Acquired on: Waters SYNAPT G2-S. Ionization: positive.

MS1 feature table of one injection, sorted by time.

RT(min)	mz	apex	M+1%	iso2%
8.19	109.962	1.2e2	-	-
8.21	159.111	2.5e2	-	-
8.21	393.184	1.7e2	-	-
8.21	130.001	1.0e2	-	-
8.21	156.069	8.4e1	-	-
8.26	347.189	3.4e2	-	-
8.26	347.176	2.9e2	-	-
8.26	124.949	2.4e2	-	-
8.26	208.939	2.2e2	-	-
8.28	149.018	4.4e2	-	-
8.28	413.273	3.0e2	-	-
8.28	119.078	2.8e2	-	-
8.28	138.983	2.7e2	-	-
8.28	124.080	2.1e2	-	-
8.28	130.059	1.3e2	-	-
8.30	201.883	2.5e2	-	-
8.30	235.046	2.3e2	-	-
8.30	312.328	2.2e2	-	-
8.30	197.124	2.0e2	-	-
8.30	169.041	1.9e2	-	-
8.30	223.093	1.6e2	-	-
8.32	269.100	2.9e2	-	-
8.32	161.054	2.2e2	-	-
8.32	230.887	2.2e2	-	-
8.33	192.143	2.0e2	-	-
8.33	345.169	1.4e2	-	-
8.35	255.155	2.9e2	-	-
8.35	223.128	2.0e2	-	-
8.35	251.126	1.8e2	-	-
8.35	163.107	1.3e2	-	-
8.36	181.081	1.9e2	-	-
8.36	109.015	1.4e2	-	-
8.36	317.049	1.1e2	-	-
8.36	235.167	1.1e2	-	-
8.38	118.059	4.1e2	-	-
8.38	271.151	3.8e2	-	-
8.38	158.956	2.1e2	-	-
8.41	281.051	2.8e2	-	-
8.41	181.103	2.2e2	-	-
8.41	167.103	1.6e2	-	-
8.46	194.113	4.3e2	-	-
8.46	413.270	3.2e2	-	-
8.46	261.130	2.4e2	-	-
8.46	140.993	2.0e2	-	-
8.46	111.962	1.7e2	-	-
8.48	172.972	2.5e2	-	-
8.48	247.890	1.3e2	-	-
8.50	258.054	4.0e2	-	-
8.50	142.960	3.8e2	-	-
8.50	243.155	2.7e2	-	-
8.50	227.034	2.1e2	-	-
8.50	216.125	1.9e2	-	-
8.50	280.992	1.7e2	-	-
8.50	172.128	1.3e2	-	-
8.50	322.019	1.0e2	-	-
8.51	200.142	4.3e2	-	-
8.51	121.058	3.2e2	-	-
8.51	236.168	2.2e2	-	-
8.51	99.962	2.1e2	-	-
8.51	233.113	2.1e2	-	-
8.51	279.864	1.8e2	-	-
8.53	118.025	4.0e2	-	-
8.53	251.017	3.6e2	-	-
8.53	293.173	2.3e2	-	-
8.53	124.958	2.0e2	-	-
8.53	284.296	1.8e2	-	-
8.53	143.953	1.7e2	-	-
8.53	146.975	1.2e2	-	-
8.53	317.138	1.2e2	-	-
8.54	115.957	3.0e2	-	-
8.54	114.965	2.3e2	-	-
8.54	296.017	2.3e2	-	-
8.54	139.033	2.0e2	-	-
8.54	171.095	1.4e2	-	-
8.56	199.126	3.9e2	-	-
8.56	109.095	1.8e2	-	-
8.56	159.112	1.5e2	-	-
8.56	429.154	1.2e2	-	-
8.58	127.973	2.1e2	-	-
8.58	221.113	2.0e2	-	-
8.58	105.947	1.7e2	-	-
8.58	161.076	1.7e2	-	-
8.60	287.183	3.3e2	-	-
8.60	251.125	2.9e2	-	-
8.60	158.091	2.2e2	-	-
8.60	243.120	1.8e2	-	-
8.60	130.059	1.8e2	-	-
8.60	117.929	1.4e2	-	-
8.63	127.025	3.0e2	-	-
8.63	151.917	2.9e2	-	-
8.63	87.997	2.0e2	-	-
8.63	265.143	1.8e2	-	-
8.63	172.971	1.6e2	-	-
8.63	269.097	1.5e2	-	-
8.63	123.074	1.4e2	-	-
8.63	138.986	1.2e2	-	-
8.67	118.020	2.4e2	-	-
8.67	317.052	1.8e2	-	-
8.67	199.175	1.5e2	-	-
8.69	478.274	3.1e2	-	-
